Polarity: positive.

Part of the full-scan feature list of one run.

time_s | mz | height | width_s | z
855 | 415.242 | 3.5e1 | 3 | -
855 | 425.264 | 3.5e1 | 3 | -
855 | 622.271 | 3.4e1 | 5 | -
855 | 381.240 | 7.8e1 | 11 | -
855 | 647.403 | 7.0e1 | 8 | -
855 | 664.418 | 6.6e1 | 3 | -
855 | 660.423 | 4.7e1 | 8 | -
855 | 773.471 | 3.8e1 | 5 | -
856 | 650.417 | 7.9e1 | 18 | -
856 | 381.244 | 7.8e1 | 9 | -
856 | 851.425 | 7.1e1 | 11 | -
856 | 530.385 | 4.9e1 | 11 | -
856 | 825.546 | 4.4e1 | 6 | -
856 | 808.461 | 3.9e1 | 2 | -
856 | 139.986 | 3.7e1 | 3 | -
856 | 369.239 | 3.6e1 | 5 | -
856 | 674.435 | 6.8e1 | 6 | -
856 | 992.566 | 6.2e1 | 13 | -
856 | 639.400 | 4.5e1 | 9 | -
856 | 102.128 | 3.5e1 | 43 | -
857 | 905.504 | 6.0e1 | 5 | 1
857 | 781.540 | 5.2e1 | 3 | -
857 | 233.154 | 5.2e1 | 13 | -
857 | 519.373 | 3.7e1 | 7 | -
857 | 588.418 | 3.6e1 | 4 | -
857 | 147.934 | 1.1e2 | 5 | -
857 | 623.429 | 8.9e1 | 9 | 1
857 | 463.228 | 5.5e1 | 11 | -
857 | 643.458 | 5.1e1 | 8 | -
857 | 625.441 | 5.0e1 | 7 | -
857 | 705.445 | 3.5e1 | 6 | -
858 | 574.401 | 9.2e1 | 13 | 1
858 | 517.359 | 6.8e1 | 9 | -
858 | 760.485 | 5.5e1 | 7 | -
858 | 395.251 | 5.3e1 | 3 | -
858 | 503.354 | 4.3e1 | 6 | -
858 | 409.272 | 4.2e1 | 5 | -
858 | 835.431 | 1.1e2 | 11 | -
858 | 641.445 | 7.6e1 | 14 | 1
858 | 853.433 | 3.7e1 | 5 | -
859 | 462.229 | 7.7e1 | 11 | 2
859 | 502.358 | 6.6e1 | 4 | -
859 | 912.601 | 6.0e1 | 10 | 1
859 | 475.334 | 5.7e1 | 10 | -
859 | 337.268 | 5.5e1 | 4 | -
859 | 181.123 | 3.9e1 | 5 | -
860 | 595.474 | 6.9e1 | 15 | -
860 | 470.285 | 4.5e1 | 17 | -
860 | 673.291 | 4.1e1 | 4 | -
860 | 102.126 | 3.6e1 | 4 | -
861 | 890.538 | 1.4e2 | 11 | 1
861 | 664.429 | 4.6e1 | 5 | -
861 | 417.195 | 4.5e1 | 4 | -
861 | 533.371 | 3.6e1 | 4 | -
861 | 891.528 | 6.0e1 | 11 | -
861 | 658.299 | 4.5e1 | 4 | -
861 | 516.374 | 3.6e1 | 10 | -
862 | 829.478 | 6.0e1 | 10 | -
862 | 816.454 | 5.4e1 | 4 | -
862 | 670.290 | 5.3e1 | 6 | -
862 | 841.526 | 3.9e1 | 7 | -
862 | 469.279 | 1.1e2 | 14 | -
862 | 598.420 | 8.0e1 | 5 | -
862 | 718.457 | 8.0e1 | 5 | -
862 | 836.438 | 4.4e1 | 11 | -
862 | 535.389 | 3.6e1 | 5 | -
863 | 687.287 | 5.5e1 | 7 | -
863 | 967.608 | 4.7e1 | 11 | -
863 | 905.521 | 4.6e1 | 5 | -
863 | 705.278 | 3.6e1 | 6 | -
863 | 672.420 | 7.2e1 | 4 | -
863 | 753.496 | 5.4e1 | 16 | -
863 | 139.990 | 4.7e1 | 7 | -
863 | 328.267 | 3.6e1 | 10 | -
863 | 673.281 | 3.5e1 | 6 | -
864 | 741.469 | 6.2e1 | 3 | -
864 | 643.445 | 5.3e1 | 4 | -
864 | 861.507 | 4.3e1 | 8 | -
864 | 713.457 | 4.2e1 | 14 | -
864 | 672.293 | 5.0e1 | 5 | -
864 | 861.495 | 4.6e1 | 7 | -
865 | 515.369 | 9.8e1 | 24 | -
865 | 726.476 | 7.3e1 | 13 | 1
865 | 638.438 | 7.1e1 | 6 | -
865 | 533.377 | 5.6e1 | 13 | -
865 | 798.517 | 3.8e1 | 6 | -
865 | 632.406 | 3.5e1 | 6 | -
866 | 824.550 | 8.4e1 | 18 | -
866 | 795.514 | 5.5e1 | 5 | -
866 | 628.466 | 3.8e1 | 5 | -
866 | 830.481 | 3.6e1 | 9 | -
866 | 671.291 | 1.1e2 | 13 | -
866 | 718.445 | 8.1e1 | 9 | -
866 | 794.499 | 8.0e1 | 10 | -
867 | 717.420 | 9.9e1 | 12 | -
867 | 712.457 | 8.7e1 | 20 | -
867 | 572.468 | 6.2e1 | 5 | -
867 | 707.472 | 5.4e1 | 7 | -
867 | 775.439 | 5.3e1 | 3 | -
867 | 140.989 | 4.9e1 | 6 | -
868 | 803.487 | 9.2e1 | 18 | -
868 | 687.293 | 6.2e1 | 16 | -
868 | 658.289 | 3.9e1 | 5 | -
868 | 138.981 | 5.8e1 | 8 | -
869 | 736.474 | 7.2e1 | 5 | -
869 | 533.386 | 5.3e1 | 4 | -
869 | 713.468 | 3.6e1 | 4 | -
869 | 367.149 | 4.7e1 | 3 | -
869 | 804.469 | 3.9e1 | 6 | -
869 | 111.518 | 3.4e1 | 4 | -
870 | 744.473 | 5.4e1 | 10 | -
870 | 825.551 | 5.0e1 | 8 | -
870 | 639.439 | 4.5e1 | 7 | -
870 | 418.703 | 7.1e1 | 14 | -
870 | 627.455 | 5.5e1 | 3 | -
870 | 307.228 | 3.6e1 | 3 | -
870 | 823.532 | 3.5e1 | 6 | -
870 | 573.386 | 3.5e1 | 7 | -
871 | 773.417 | 6.1e1 | 11 | 1
871 | 733.384 | 5.7e1 | 8 | -
871 | 703.298 | 5.2e1 | 3 | -
871 | 626.449 | 4.9e1 | 12 | -
871 | 636.258 | 4.7e1 | 13 | -
871 | 315.198 | 3.5e1 | 8 | -
871 | 256.261 | 1.0e2 | 15 | -
871 | 809.519 | 5.6e1 | 4 | -
871 | 810.544 | 5.3e1 | 8 | 1
871 | 735.426 | 3.9e1 | 4 | -
871 | 861.507 | 3.7e1 | 3 | -
872 | 761.487 | 9.3e1 | 5 | -
872 | 822.538 | 6.9e1 | 11 | -
872 | 775.427 | 5.5e1 | 5 | -
872 | 367.140 | 4.2e1 | 4 | -
872 | 806.453 | 3.7e1 | 6 | 2
872 | 745.476 | 3.4e1 | 5 | -
872 | 638.278 | 9.3e1 | 8 | -
872 | 833.452 | 8.5e1 | 7 | -
872 | 777.485 | 6.7e1 | 3 | -
872 | 419.200 | 6.5e1 | 13 | -
872 | 679.410 | 4.7e1 | 10 | -
873 | 759.471 | 1.3e2 | 24 | 1
873 | 417.195 | 1.1e2 | 9 | 2
873 | 808.516 | 8.2e1 | 8 | -
873 | 582.422 | 7.7e1 | 20 | -
873 | 732.558 | 4.6e1 | 8 | 1
873 | 707.459 | 6.3e1 | 11 | -
873 | 827.531 | 5.8e1 | 9 | -
873 | 661.403 | 5.6e1 | 7 | -
873 | 461.329 | 5.1e1 | 6 | -
873 | 840.538 | 4.4e1 | 14 | 1
873 | 663.400 | 3.5e1 | 8 | -
874 | 625.447 | 1.1e2 | 19 | -
874 | 819.466 | 7.3e1 | 4 | -
874 | 595.470 | 6.2e1 | 19 | -
874 | 622.283 | 6.0e1 | 13 | -
874 | 753.508 | 4.6e1 | 6 | -
874 | 349.205 | 3.9e1 | 5 | -
874 | 367.263 | 3.7e1 | 8 | -
874 | 365.125 | 3.4e1 | 6 | -
874 | 650.423 | 4.9e1 | 11 | -
874 | 737.490 | 4.1e1 | 6 | -
875 | 784.484 | 1.1e2 | 12 | 1
875 | 583.418 | 8.5e1 | 11 | -
875 | 517.351 | 5.8e1 | 7 | -
875 | 138.977 | 5.2e1 | 4 | -
875 | 873.431 | 3.8e1 | 5 | -
875 | 639.421 | 6.8e1 | 7 | -
875 | 512.240 | 5.9e1 | 14 | 2
876 | 797.511 | 8.4e1 | 5 | -
876 | 672.416 | 7.7e1 | 17 | -
876 | 640.290 | 5.9e1 | 10 | -
876 | 656.423 | 5.3e1 | 7 | -
876 | 517.358 | 5.3e1 | 11 | -
876 | 619.426 | 5.1e1 | 5 | -
876 | 732.567 | 3.4e1 | 4 | -
876 | 634.421 | 8.2e1 | 14 | -
876 | 512.234 | 4.9e1 | 5 | 2
876 | 765.468 | 4.6e1 | 6 | -
876 | 657.449 | 4.4e1 | 7 | -
876 | 585.425 | 3.9e1 | 6 | -
877 | 649.413 | 8.3e1 | 26 | -
877 | 761.476 | 9.2e1 | 5 | 1
877 | 572.474 | 7.8e1 | 57 | -
877 | 647.391 | 3.6e1 | 6 | -
878 | 631.400 | 7.4e1 | 19 | -
878 | 584.424 | 6.4e1 | 9 | -
878 | 736.488 | 4.8e1 | 12 | -
878 | 644.449 | 4.3e1 | 4 | -
878 | 825.552 | 3.8e1 | 4 | -
878 | 602.422 | 5.5e1 | 10 | -
878 | 788.482 | 4.4e1 | 6 | -
879 | 989.551 | 9.2e1 | 23 | 1
879 | 643.454 | 8.8e1 | 16 | -
879 | 810.529 | 4.8e1 | 15 | -
879 | 673.449 | 4.7e1 | 6 | -
879 | 626.454 | 4.0e1 | 4 | -
879 | 389.686 | 3.9e1 | 3 | -
879 | 681.403 | 3.8e1 | 4 | -
879 | 650.415 | 3.7e1 | 7 | -
879 | 628.463 | 3.5e1 | 13 | -
